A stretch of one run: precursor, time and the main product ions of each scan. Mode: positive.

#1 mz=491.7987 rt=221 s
   peak_mz      int %
=====================
  110.0715         25
  120.0797         48
  128.1066         30
  129.1018        100
  136.0747         21
  171.1130         31
  173.1270         83
  174.1326         19
  181.0958         20
  183.1482         41
  187.1074         18
  198.1223         16
  199.1070         28
  200.1382         17
  201.1231         81
  211.1439         47
  212.0937         16
  215.1387         17
  229.1169         28
  230.1489         16
  243.1336         20
  246.1422         38
  325.1871         23
  326.1715         34
  327.1980         34
  391.7380         19
  392.2431         18
  456.2808         50

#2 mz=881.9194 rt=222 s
   peak_mz      int %
=====================
  110.0719         34
  129.1015         68
  136.0746         58
  155.0813         21
  171.0744         24
  182.0796         60
  185.0862         21
  201.1234         25
  229.1172         40
  230.1235         24
  249.1572         26
  272.1697        100
  329.1869         23
  339.1603         27
  349.1561         24
  356.1884         21
  373.2190         50
  400.1422         30
  501.2768         58
  616.2969         61
  661.2880         28
  729.3763         35
  793.3513         21
  872.9017         27
  873.4091         29
  873.9021         26
  874.3937         24
  881.9149         95

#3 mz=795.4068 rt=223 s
   peak_mz      int %
=====================
  129.1024        100
  183.1487         12
  186.0871         50
  202.0815         11
  213.0865         16
  226.1181         26
  240.1337         25
  244.1303         10
  283.1045         10
  297.1559         15
  300.1301         21
  313.1852         11
  315.1643         14
  368.1917         16
  369.1513         63
  370.1495         14
  387.1617         57
  388.1643         17
  454.2419         11
  455.2283         15
  465.2094         13
  472.2479         14
  482.2360         49
  483.2304         19
  500.2439         41
  501.2466         10
  596.3044         13
  613.3281         23

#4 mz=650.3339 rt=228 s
   peak_mz      int %
=====================
  120.0810         30
  129.0657         23
  129.1015        100
  136.0750         33
  155.0823         22
  157.0582         17
  169.0977         18
  186.0387         17
  186.0837         19
  187.1073         33
  199.0710         17
  199.1084         17
  200.1040         17
  200.1394         17
  202.0816         27
  203.0639         37
  207.1129         23
  212.1028         20
  220.0952         27
  226.1181         20
  226.1530         19
  240.1330         23
  259.1140         17
  274.1017         21
  276.1688         19
  331.1238         19
  527.2878         19
  644.0007         17

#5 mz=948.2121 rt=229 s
   peak_mz      int %
=====================
  120.0825         12
  129.1026         28
  143.0794         12
  143.1145         11
  186.0908         12
  226.1188         13
  227.0661         46
  245.0732         30
  258.1064         18
  260.1100         14
  288.1194         26
  298.1001         10
  299.1742         17
  301.1491         13
  305.1602         11
  316.1131        100
  317.1152         28
  358.1659         11
  373.1840         11
  387.1489         53
  388.1530         20
  486.2176         13
  823.7114         10
  944.9539         11
  945.4631         20
  946.4756         13
  948.2067         16
  948.2231         12

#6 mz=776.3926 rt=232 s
   peak_mz      int %
=====================
  110.0716         39
  120.0794         28
  129.1027         41
  143.1197         17
  171.0768         33
  183.1473         45
  185.0913         20
  185.1637         55
  187.1396         18
  211.1436         24
  213.1583         23
  226.1190         25
  235.1184         17
  249.1592         22
  268.1640         16
  284.1246         18
  333.1702         17
  344.1814        100
  345.1794         22
  386.1941         26
  405.2301         18
  459.2076         18
  469.2605         33
  604.2924         17
  608.7700         23
  609.2721         18
  686.8359         18
  691.3491         22

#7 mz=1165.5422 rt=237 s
   peak_mz      int %
=====================
  202.0841          9
  243.1056         10
  260.1573         10
  271.0561         10
  374.2010         12
  450.2033          8
  454.1886          8
  488.2462         13
  496.2117          8
  531.2264         10
  565.2271          9
  633.2736         10
  635.3279         14
  661.2682          9
  678.3110         16
  679.3027          9
  749.3531          9
  792.3541         12
  906.3936         14
 1000.3819          8
 1017.4225         11
 1034.4580         13
 1035.4485         13
 1130.5166          9
 1147.5345          9
 1148.5092         17
 1149.5190         16
 1165.5439        100

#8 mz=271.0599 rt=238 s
   peak_mz      int %
=====================
   81.0620         10
   91.0535          8
  119.0514          9
  120.0784          9
  120.0825          8
  123.0938          8
  129.1053         11
  130.0388         11
  138.0565          9
  141.0700         18
  149.0221         21
  152.0413          8
  152.0594          9
  153.0162         17
  165.0212          9
  170.0994          8
  181.0510          8
  195.0728          8
  197.1269          9
  200.0465         12
  204.0949         12
  215.0689         20
  231.0659          8
  242.0367          9
  243.0652         29
  253.0447          8
  254.0534          9
  271.0584        100

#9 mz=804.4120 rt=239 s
   peak_mz      int %
=====================
  110.0698         18
  129.0633         10
  129.1014         51
  136.0745         14
  159.0905         23
  167.0882         10
  175.1192         24
  185.1643        100
  186.1243         11
  186.1651         11
  187.0714         10
  213.1580         41
  214.1596         10
  226.1187         12
  244.1274         10
  252.1048         10
  258.1098         11
  271.0586         16
  389.1315         13
  488.2865         17
  651.8055         16
  745.3878         18
  746.3883         11
  751.3774         10
  751.8744         12
  765.3648         10
  765.8724         10
  804.4136         97

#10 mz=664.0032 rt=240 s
   peak_mz      int %
=====================
  110.0716         21
  119.0492         11
  120.0801         12
  129.1023         45
  136.0751        100
  137.0784         12
  155.0827         11
  159.1121         14
  169.0960         13
  173.1269          8
  178.0837         16
  181.0953          8
  186.1247         15
  187.1069         13
  201.1216          9
  214.1161          8
  216.1382         10
  223.1047         31
  251.1019         29
  255.0680         15
  270.1073         13
  271.0585         24
  301.1449         10
  302.1377          8
  331.1593          9
  332.1624          8
  378.1646         11
  661.3705          8

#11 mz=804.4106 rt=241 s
   peak_mz      int %
=====================
  110.0715         15
  120.0786         14
  129.1017         69
  136.0741         13
  159.0903         15
  175.1181         22
  185.1642        100
  186.1235         16
  195.0835         15
  201.1246         16
  213.1595         45
  226.1185         31
  234.1020         13
  244.1280         19
  271.0577         24
  274.1019         14
  300.1957         13
  304.1607         13
  315.1399         11
  355.1729         16
  389.1327         15
  417.2444         12
  488.2796         12
  652.2982         13
  718.3007         11
  745.3837         32
  751.3845         11
  804.4106         69

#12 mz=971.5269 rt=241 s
   peak_mz      int %
=====================
  110.0716          6
  239.1143          8
  245.1113         14
  270.1504          5
  271.0607          7
  305.1960          5
  341.2160          8
  450.2824         11
  478.2776         15
  500.2272          5
  508.2459          6
  535.2888          5
  561.3150          5
  579.3253         24
  580.3336          6
  631.3169         20
  632.3297          6
  708.3836          5
  726.3829          8
  727.4001          6
  742.3571          6
  759.3726          5
  840.4351          5
  841.4252          7
  953.5251          7
  954.5110         13
  969.8336          5
  971.5245        100

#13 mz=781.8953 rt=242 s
   peak_mz      int %
=====================
  101.0709         25
  129.1023        100
  136.0738         29
  157.0941         24
  169.0958         24
  173.1276         43
  201.1211         56
  212.0949         32
  216.1337         31
  226.1152         28
  228.1353         31
  229.0930         43
  229.1187         59
  244.0938         24
  245.1129         29
  246.1436         50
  270.1430         32
  285.1603         29
  343.1602         48
  357.1794         27
  360.1870         49
  473.2673         25
  545.7614         32
  602.7995         25
  616.3636         34
  716.8422         33
  773.3892         41
  781.8904         41

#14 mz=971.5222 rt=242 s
   peak_mz      int %
=====================
  120.0804          8
  129.1043         16
  136.0755          8
  177.1014          5
  201.1211          5
  226.1233          5
  239.1132          5
  240.1171          5
  242.1848          5
  245.1124        100
  246.1161          9
  264.1287          6
  266.1271          9
  292.1280          5
  316.1496         15
  341.2124          5
  363.1634          6
  450.2833          7
  478.2728          6
  561.3177          5
  579.3207         11
  631.3152          7
  726.3936          7
  759.3763          5
  841.4132          7
  954.4943          5
  968.4887          5
  971.5263         56

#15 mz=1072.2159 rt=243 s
   peak_mz      int %
=====================
  120.0808         24
  127.0407         20
  136.0729         36
  186.0814         18
  198.1202         17
  199.1058         23
  209.0780         17
  213.1641         27
  216.0865         15
  226.1240         41
  271.0577         18
  276.1413         21
  342.1788         15
  430.1868         14
  668.3103         14
  678.3442         15
  688.3149         14
  858.3689         17
  894.4307         16
  907.4703         14
  960.9662         15
  982.5123         15
 1043.5089         15
 1044.9845         15
 1066.2191         14
 1069.5688         14
 1070.5637         20
 1072.2040        100

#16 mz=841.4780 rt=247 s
   peak_mz      int %
=====================
  129.1033          5
  155.0786          5
  171.0754          3
  185.1623          3
  213.1586          7
  226.1189          3
  252.1351          4
  254.1487          4
  255.0648         10
  256.0679          3
  257.1227          3
  279.1335         12
  280.1377          3
  283.1404          3
  323.2065         13
  324.2097          5
  351.2019         46
  352.2057          7
  378.2026          3
  450.2698          5
  535.3567          3
  536.3701          3
  563.3533         21
  564.3578          7
  629.3286        100
  630.3313         29
  631.3364          8
  841.4800         12

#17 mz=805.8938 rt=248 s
   peak_mz      int %
=====================
  120.0793         47
  129.1024         62
  136.0751         50
  158.0912         45
  171.0762         41
  184.0730         51
  187.1450         61
  197.1262         65
  215.1384        100
  216.1354         65
  228.1355         57
  229.0954         58
  229.1154         77
  232.0739         52
  238.1162         46
  246.1455         46
  255.0634         76
  284.1598         74
  326.1360         69
  343.1606         86
  360.1880         64
  626.8061         37
  683.3219         38
  732.3334         52
  740.8406         58
  741.3456         55
  797.3806         53
  804.3372         72

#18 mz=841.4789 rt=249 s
   peak_mz      int %
=====================
  129.1004          5
  169.1337          4
  195.1127          4
  207.0595          3
  213.1589          5
  226.1528          3
  252.1330          7
  253.1326          3
  254.1496          3
  255.0638         11
  279.1324         12
  280.1368          5
  285.0781          5
  310.2070          3
  323.2075         18
  342.1583          3
  351.2027         49
  352.2066         13
  353.2068          3
  450.2715          3
  532.2800          4
  535.3583          4
  563.3537         23
  564.3514         10
  629.3289        100
  630.3323         39
  631.3327         10
  841.4810         15

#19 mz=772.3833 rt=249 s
   peak_mz      int %
=====================
  110.0710         19
  120.0794         18
  129.1013         28
  136.0750         27
  143.0849         14
  155.0828         17
  158.0930         24
  159.0901         24
  171.0735         19
  175.0378         15
  186.0896         22
  186.1250         14
  199.0678         21
  207.0634        100
  208.0675         24
  216.1388         14
  217.0806         14
  227.1033         21
  255.0643         21
  255.1306         14
  260.1955         15
  299.1717         17
  429.1967         22
  486.2894         13
  487.2862         13
  615.1486         15
  653.3040         19
  770.3763         15

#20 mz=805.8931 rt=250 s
   peak_mz      int %
=====================
  110.0715         34
  120.0791         47
  129.1023        100
  132.1053         26
  136.0737         27
  143.0799         28
  155.0826         23
  187.1419         27
  200.1364         24
  201.1207         23
  212.0722         24
  212.0967         26
  215.1381         38
  226.1177         24
  229.0908         28
  229.1190         23
  246.1454         28
  255.0654         50
  275.1507         28
  286.1340         26
  343.1617         38
  360.1838         31
  373.1790         34
  514.2549         26
  679.2672         25
  804.3367         26
  804.3594         23
  805.8915         24

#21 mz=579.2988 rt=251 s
   peak_mz      int %
=====================
  101.0723         35
  102.0546         39
  110.0727         83
  120.0806         79
  129.0652         37
  129.1013        100
  131.1187         33
  136.0756         80
  147.0791         34
  155.0835         41
  157.0988         32
  169.1337         39
  185.0930         44
  197.1301         36
  199.1085         42
  199.1814         33
  201.1223         37
  225.1230         34
  227.1097         35
  231.1050         40
  242.1456         43
  243.1474         39
  252.1068         42
  258.1452         45
  393.1966         34
  452.1950         34
  543.2460         34
  561.2925         34

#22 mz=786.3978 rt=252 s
   peak_mz      int %
=====================
  110.0708         61
  129.1014         95
  136.0751         61
  161.0938         40
  183.1502         65
  186.0852         42
  199.1071         48
  216.0940         53
  226.1523         41
  227.1009         50
  229.1164         46
  242.1503         42
  242.1876         42
  255.0668         46
  257.1242         51
  331.0767         54
  416.2269         75
  471.2418         42
  484.2368         43
  493.2373        100
  493.7407         55
  570.2654         47
  586.3125         46
  599.3166         44
  630.3355         41
  720.3651         45
  759.3687         50
  786.4088         64

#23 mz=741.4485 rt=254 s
   peak_mz      int %
=====================
  110.0689          9
  120.0787          7
  129.0676          8
  129.1032         21
  136.0745         15
  155.0795          8
  157.0967          9
  171.0761          7
  177.0536         25
  185.1305         18
  198.1246          8
  199.1063         13
  208.0699          7
  238.1176         10
  242.1877          8
  256.1292         25
  282.1801          7
  327.2013         32
  328.2108         11
  340.1225          7
  355.1974         43
  361.2081          8
  458.2582        100
  459.2647         23
  539.3147         16
  638.3833         22
  639.3862          8
  741.4437         14

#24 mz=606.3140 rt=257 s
   peak_mz      int %
=====================
  110.0710         38
  120.0805         45
  129.1019         55
  130.0637         18
  136.0749        100
  147.0768         20
  159.0927         44
  171.1473         84
  173.1289         29
  177.0552         23
  185.1637         20
  199.1075         18
  199.1426         36
  213.0869         19
  227.1054         28
  229.1163         19
  230.1116         25
  239.1525         21
  258.1517         19
  282.1790         22
  284.1398         23
  337.2057         18
  392.1814         40
  425.7137         53
  426.2141         18
  507.2472         29
  507.7487         20
  567.2872         23

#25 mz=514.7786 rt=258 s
   peak_mz      int %
=====================
  110.0714        100
  120.0796         96
  121.0823         30
  129.1020         39
  130.0641         32
  131.1167         55
  136.0751         69
  147.0428         36
  150.0656         23
  166.0845         47
  167.0871         22
  179.0937         30
  183.1472         22
  197.1009         25
  200.1369         29
  204.1022         60
  207.0876         32
  208.0961         25
  217.1319         30
  218.1145         28
  225.0961         27
  228.1365         22
  252.1081         43
  283.1432         22
  324.1483         32
  384.1852         22
  402.1848         30
  498.2121         24

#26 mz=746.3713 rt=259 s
   peak_mz      int %
=====================
  110.0697         60
  120.0791         33
  129.1013        100
  130.1046         30
  136.0748         78
  159.0883         52
  185.1632         36
  198.1233         26
  200.1384         24
  201.1219         24
  213.1699         23
  226.1162         73
  229.1536         25
  235.1158         41
  292.1619         27
  322.1536         25
  354.1785         59
  367.1553         28
  454.2325         25
  481.2513         24
  482.2444         25
  483.2502         22
  586.3044         24
  595.3083         23
  639.3275         45
  639.8284         32
  683.3528         28
  746.3687         48

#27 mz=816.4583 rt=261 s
   peak_mz      int %
=====================
  115.0866          4
  120.0799          5
  136.0750          3
  159.0893          3
  185.1640          5
  198.1239          6
  213.1589         20
  214.1621          3
  226.1183         44
  227.1207          5
  280.1304          5
  312.2261          6
  340.1604         14
  341.1493          9
  358.1666          4
  390.1772          4
  391.1636          3
  408.1880          5
  460.2179          6
  487.2299          5
  488.2106         12
  505.2392        100
  506.2405         34
  507.2460          5
  604.3068         12
  605.3133          4
  799.4319          4
  816.4638         12

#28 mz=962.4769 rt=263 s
   peak_mz      int %
=====================
  120.0811         25
  129.1022         27
  186.0859         25
  203.0661         51
  217.1351         24
  220.0932         91
  242.1494         39
  291.1293         27
  330.1420         24
  331.1267         40
  342.1837         27
  343.1994         25
  419.1871         78
  453.2420         26
  462.2686         28
  482.2406         35
  532.2734         33
  617.8079         33
  690.3379         50
  691.3378         27
  792.3914         25
  852.9291         23
  875.4202         22
  893.4337         76
  909.9634         23
  953.4561         22
  953.9709         34
  962.4733        100

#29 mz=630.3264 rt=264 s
   peak_mz      int %
=====================
  110.0709         77
  120.0815         71
  129.1021        100
  136.0759         62
  142.1242         35
  148.0610         33
  157.0987         32
  159.0892         65
  169.0963         32
  183.1478         36
  185.1647         64
  187.1085         35
  193.1144         33
  197.1261         33
  199.1058         33
  199.1788         48
  205.1031         32
  213.1556         55
  217.1374         33
  226.0773         43
  226.1580         33
  227.1735         49
  228.1325         35
  243.1025         32
  243.1332         36
  244.0939         36
  277.1136         42
  447.2599         35

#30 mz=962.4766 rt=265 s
   peak_mz      int %
=====================
  120.0788         71
  129.1033         69
  136.0769         27
  203.0680         35
  220.0914        100
  226.1183         57
  229.1023         34
  243.1405         32
  272.1547         31
  276.1735         30
  331.1190         48
  342.1862         35
  343.2016         36
  348.1522         39
  402.1560         53
  419.1883         68
  458.2419         27
  483.2265         33
  532.2771         29
  563.3193         27
  673.3295         32
  687.8432         29
  690.3347         37
  792.3834         31
  893.4361         36
  953.9741         41
  960.4538         31
  962.4805         63

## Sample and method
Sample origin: Mus musculus
MS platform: maXis
Preparation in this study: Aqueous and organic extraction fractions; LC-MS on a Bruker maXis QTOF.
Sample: extract: aqueous
Study: Mouse dataset
Keywords: Mouse
Repository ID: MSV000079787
